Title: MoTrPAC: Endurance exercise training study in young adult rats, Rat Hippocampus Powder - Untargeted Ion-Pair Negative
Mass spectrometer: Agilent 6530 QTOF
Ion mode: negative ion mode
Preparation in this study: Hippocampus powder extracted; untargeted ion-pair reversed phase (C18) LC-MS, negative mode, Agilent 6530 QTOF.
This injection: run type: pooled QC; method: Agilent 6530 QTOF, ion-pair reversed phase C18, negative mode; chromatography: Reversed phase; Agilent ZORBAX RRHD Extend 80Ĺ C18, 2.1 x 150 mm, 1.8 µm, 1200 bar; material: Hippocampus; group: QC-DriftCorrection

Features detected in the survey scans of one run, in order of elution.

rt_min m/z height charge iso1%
1.00 986.969 3.4e3 - -
1.00 562.985 2.5e3 - -
1.00 1022.926 2.3e3 - -
1.00 640.944 2.1e3 - -
1.03 1100.921 4.1e3 - -
1.03 283.029 4.1e3 - -
1.03 742.963 4.0e3 - -
1.03 1188.943 3.4e3 - -
1.03 1182.921 3.2e3 - -
1.03 479.986 3.0e3 - -
1.03 676.937 2.9e3 - -
1.03 1102.918 2.8e3 - -
1.03 578.961 2.4e3 - -
1.03 741.969 2.4e3 - -
1.03 1010.965 2.3e3 - -
1.03 992.990 2.0e3 - -
1.03 1099.889 1.8e3 - -
1.03 836.898 1.5e3 - -
1.03 594.937 1.2e3 - -
1.05 381.006 4.0e3 - -
1.05 954.892 3.7e3 - -
1.05 856.918 3.6e3 - -
1.05 758.939 3.6e3 - -
1.05 1134.876 3.0e3 - -
1.05 644.986 2.7e3 - -
1.05 872.892 2.6e3 - -
1.05 937.922 2.5e3 - -
1.05 813.014 2.1e3 - -
1.05 592.935 2.0e3 - -
1.05 841.944 1.4e3 - -
1.07 1116.895 4.2e3 1 44
1.07 496.958 2.9e3 - -
1.10 1123.917 4.1e3 - -
1.10 1146.881 2.9e3 2 75
1.10 1189.941 2.8e3 - -
1.12 1097.952 4.2e3 - -
1.12 1066.941 3.6e3 - -
1.12 1023.872 3.4e3 - -
1.12 928.884 3.2e3 - -
1.12 942.863 3.1e3 - -
1.12 927.891 2.7e3 - -
1.12 1039.907 2.6e3 - -
1.12 999.909 2.5e3 - -
1.12 1181.437 2.4e3 - -
1.12 1131.410 2.3e3 - -
1.12 984.933 2.2e3 - -
1.13 925.889 3.8e3 - -
1.13 1048.903 3.2e3 1 69
1.13 1124.426 2.3e3 - -
1.13 1090.402 2.2e3 1 81
1.13 1125.974 1.8e3 - -
1.21 242.079 1.7e3 - -
1.23 271.004 3.0e3 - -
1.23 278.981 3.0e3 - -
1.23 286.978 2.4e3 - -
1.25 410.129 4.1e3 - -
1.25 792.244 4.0e3 - -
1.25 764.228 3.8e3 - -
1.25 383.111 3.4e3 - -
1.25 535.142 1.2e3 - -
1.25 1099.224 1.0e3 - -
1.26 459.141 2.3e3 - -
1.26 521.034 1.5e3 - -
1.26 596.162 1.4e3 - -
1.28 595.148 3.9e3 - -
1.28 364.093 2.0e3 - -
1.28 727.230 1.8e3 - -
1.28 464.079 1.0e3 - -
1.30 470.133 3.2e3 - -
1.30 1119.425 1.3e3 - -
1.30 993.308 9.1e2 - -
1.31 601.202 3.9e3 - -
1.31 1167.009 1.2e3 - -
1.31 738.325 1.1e3 - -
1.33 1073.393 3.6e3 1 42
1.33 277.059 1.7e3 - -
1.33 407.201 1.7e3 - -
1.33 276.131 1.6e3 - -
1.33 476.188 1.4e3 - -
1.33 1057.421 1.3e3 1 54
1.33 686.239 1.2e3 - -
1.35 857.456 4.1e3 - -
1.35 1045.010 3.2e3 1 26
1.35 1079.449 2.1e3 - -
1.35 664.213 1.6e3 - -
1.35 670.264 1.4e3 - -
1.35 283.113 1.2e3 - -
1.35 669.206 1.2e3 - -
1.35 628.175 1.1e3 - -
1.35 634.232 9.4e2 - -
1.36 452.139 2.8e3 - -
1.36 466.124 2.5e3 - -
1.36 796.283 1.5e3 - -
1.36 472.178 1.2e3 - -
1.36 539.198 1.1e3 - -
1.36 487.179 9.5e2 - -
1.38 575.267 3.4e3 - -
1.38 590.266 1.1e3 - -
1.40 307.073 3.9e3 - -
1.40 716.287 3.9e3 - -
